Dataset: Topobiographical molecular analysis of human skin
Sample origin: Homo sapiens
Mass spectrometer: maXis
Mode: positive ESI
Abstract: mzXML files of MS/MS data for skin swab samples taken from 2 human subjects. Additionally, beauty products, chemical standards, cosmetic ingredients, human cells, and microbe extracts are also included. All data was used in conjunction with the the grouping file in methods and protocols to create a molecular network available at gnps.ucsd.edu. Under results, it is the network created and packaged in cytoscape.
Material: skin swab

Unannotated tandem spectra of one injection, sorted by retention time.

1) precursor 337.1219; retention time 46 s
	141.965/1.000
	203.103/0.655
	252.908/0.655
	253.025/0.690
	256.086/0.794
	271.171/0.759
	275.890/0.966
	289.922/0.655
	296.099/0.690

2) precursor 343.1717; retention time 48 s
	105.034/0.432
	106.038/0.120
	110.068/0.062
	116.068/0.062
	139.082/0.060
	163.076/1.000
	164.076/0.125
	179.004/0.065
	183.101/0.138
	321.065/0.057

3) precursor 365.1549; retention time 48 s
	118.071/0.558
	144.084/0.535
	146.060/0.884
	165.077/0.535
	188.069/1.000
	192.067/0.674
	211.069/0.558
	340.181/0.582
	349.203/0.535
	357.707/0.535

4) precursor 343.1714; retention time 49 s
	97.971/0.047
	105.034/0.335
	146.038/0.049
	163.075/1.000
	164.078/0.130
	183.103/0.068
	184.101/0.049
	195.021/0.049
	267.142/0.055
	302.024/0.098

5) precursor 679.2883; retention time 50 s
	202.084/0.059
	337.104/0.455
	338.106/0.146
	339.106/0.068
	365.134/1.000
	365.238/0.056
	366.139/0.300
	367.144/0.178
	402.202/0.061
	486.075/0.054

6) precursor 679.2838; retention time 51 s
	224.769/0.047
	261.106/0.054
	284.718/0.050
	336.071/0.054
	336.976/0.054
	337.102/0.622
	338.108/0.110
	365.135/1.000
	366.138/0.239
	367.140/0.090

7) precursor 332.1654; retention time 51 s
	105.033/0.180
	122.036/0.054
	149.059/1.000
	150.062/0.200
	167.071/0.056
	185.167/0.054
	255.173/0.063
	283.123/0.052
	295.193/0.052
	324.147/0.058

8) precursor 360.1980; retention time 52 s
	105.033/0.355
	106.036/0.033
	163.075/1.000
	164.080/0.150
	165.081/0.061
	235.092/0.036
	335.860/0.034
	343.176/0.040
	357.271/0.034
	358.258/0.034

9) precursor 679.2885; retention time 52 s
	151.061/0.070
	205.075/0.048
	337.104/0.667
	338.106/0.166
	365.134/1.000
	366.141/0.239
	367.975/0.051
	497.983/0.051
	544.540/0.051
	650.996/0.051

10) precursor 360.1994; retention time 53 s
	105.033/0.295
	106.040/0.052
	160.985/0.029
	163.076/1.000
	164.078/0.120
	199.097/0.028
	226.067/0.033
	294.995/0.034
	299.076/0.031
	319.175/0.030

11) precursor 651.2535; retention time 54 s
	163.070/0.050
	327.100/0.045
	337.104/1.000
	338.104/0.204
	339.111/0.109
	365.133/0.032
	414.104/0.050
	451.540/0.048
	489.597/0.043
	510.233/0.045

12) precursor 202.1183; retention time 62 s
	91.053/0.115
	115.054/0.160
	117.057/0.287
	118.066/0.236
	142.065/0.135
	144.080/0.174
	146.061/0.202
	159.090/0.236
	170.060/0.112
	188.070/1.000

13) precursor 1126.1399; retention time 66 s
	180.182/0.088
	188.071/0.733
	189.070/0.126
	205.097/1.000
	206.101/0.246
	257.108/0.081
	558.431/0.091
	867.653/0.098
	922.009/0.309
	923.010/0.246

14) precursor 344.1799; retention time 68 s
	105.033/0.546
	106.037/0.088
	136.076/0.059
	146.062/0.054
	163.074/1.000
	164.078/0.180
	169.017/0.059
	183.099/0.175
	210.050/0.059
	259.037/0.059

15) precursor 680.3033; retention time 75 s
	153.042/0.066
	188.065/0.061
	337.103/0.560
	338.110/0.140
	357.207/0.066
	365.135/1.000
	366.139/0.243
	367.137/0.135
	417.241/0.066
	552.147/0.066

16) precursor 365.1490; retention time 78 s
	118.064/0.839
	146.061/0.742
	164.072/0.839
	181.084/0.903
	205.094/1.000
	207.060/0.871
	219.093/0.774
	271.108/0.742
	280.806/0.774
	342.182/0.935

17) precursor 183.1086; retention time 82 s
	97.969/0.293
	107.087/0.627
	127.973/0.307
	137.031/0.293
	141.957/0.467
	146.067/0.333
	161.055/0.320
	165.089/0.533
	167.111/0.333
	181.084/1.000

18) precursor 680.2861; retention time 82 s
	105.035/0.057
	142.947/0.039
	216.090/0.039
	243.097/0.040
	337.103/0.418
	337.155/0.045
	338.106/0.085
	365.136/1.000
	366.137/0.167
	602.032/0.043

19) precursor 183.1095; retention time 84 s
	95.085/0.473
	97.967/0.673
	109.096/0.473
	113.965/1.000
	126.894/0.436
	136.936/0.473
	141.957/0.673
	155.074/0.436
	165.087/0.982
	181.081/0.673

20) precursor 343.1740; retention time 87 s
	105.034/0.591
	107.037/0.096
	157.073/0.075
	163.074/1.000
	164.077/0.158
	181.081/0.117
	183.101/0.321
	184.103/0.093
	251.146/0.067
	326.104/0.062

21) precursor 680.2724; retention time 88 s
	222.120/0.035
	243.100/0.072
	337.103/0.430
	338.112/0.108
	339.113/0.036
	365.135/1.000
	366.137/0.271
	367.141/0.051
	530.099/0.039
	641.538/0.036

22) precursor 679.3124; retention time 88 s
	143.114/0.070
	195.007/0.063
	204.824/0.055
	337.104/0.513
	338.106/0.138
	358.949/0.053
	365.137/1.000
	366.141/0.156
	367.144/0.090
	589.539/0.060

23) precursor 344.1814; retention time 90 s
	105.033/0.477
	106.038/0.057
	119.056/0.057
	136.071/0.060
	163.075/1.000
	164.080/0.133
	183.096/0.108
	217.074/0.060
	235.092/0.055
	281.076/0.055

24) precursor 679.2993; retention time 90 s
	186.060/0.053
	210.999/0.053
	337.106/0.361
	338.109/0.100
	339.106/0.118
	365.134/1.000
	366.140/0.135
	367.147/0.115
	457.232/0.058
	568.038/0.070

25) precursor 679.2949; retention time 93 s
	149.062/0.080
	294.056/0.080
	337.103/0.478
	338.112/0.102
	365.136/1.000
	366.140/0.423
	410.998/0.080
	411.111/0.099
	509.555/0.084
	514.378/0.091

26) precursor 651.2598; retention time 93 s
	337.104/1.000
	338.107/0.297
	339.105/0.057
	365.135/0.104
	391.007/0.038
	439.153/0.037
	463.123/0.035
	476.660/0.040
	604.107/0.037
	633.455/0.040

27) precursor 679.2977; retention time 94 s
	105.035/0.046
	149.064/0.046
	231.087/0.047
	337.104/0.849
	338.108/0.119
	339.111/0.074
	365.136/1.000
	366.141/0.300
	367.146/0.072
	676.981/0.054

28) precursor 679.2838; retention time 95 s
	336.042/0.036
	337.104/0.391
	338.108/0.125
	339.120/0.059
	365.135/1.000
	366.136/0.331
	367.134/0.047
	455.309/0.040
	484.003/0.036
	497.134/0.043

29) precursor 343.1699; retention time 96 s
	105.033/0.460
	106.038/0.135
	113.107/0.058
	156.079/0.063
	163.075/1.000
	164.080/0.200
	165.021/0.077
	207.064/0.060
	238.076/0.058
	285.281/0.063

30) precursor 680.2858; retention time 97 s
	149.064/0.062
	294.199/0.059
	337.104/0.516
	338.112/0.137
	339.101/0.129
	365.136/1.000
	366.138/0.308
	431.037/0.076
	439.316/0.062
	492.037/0.062
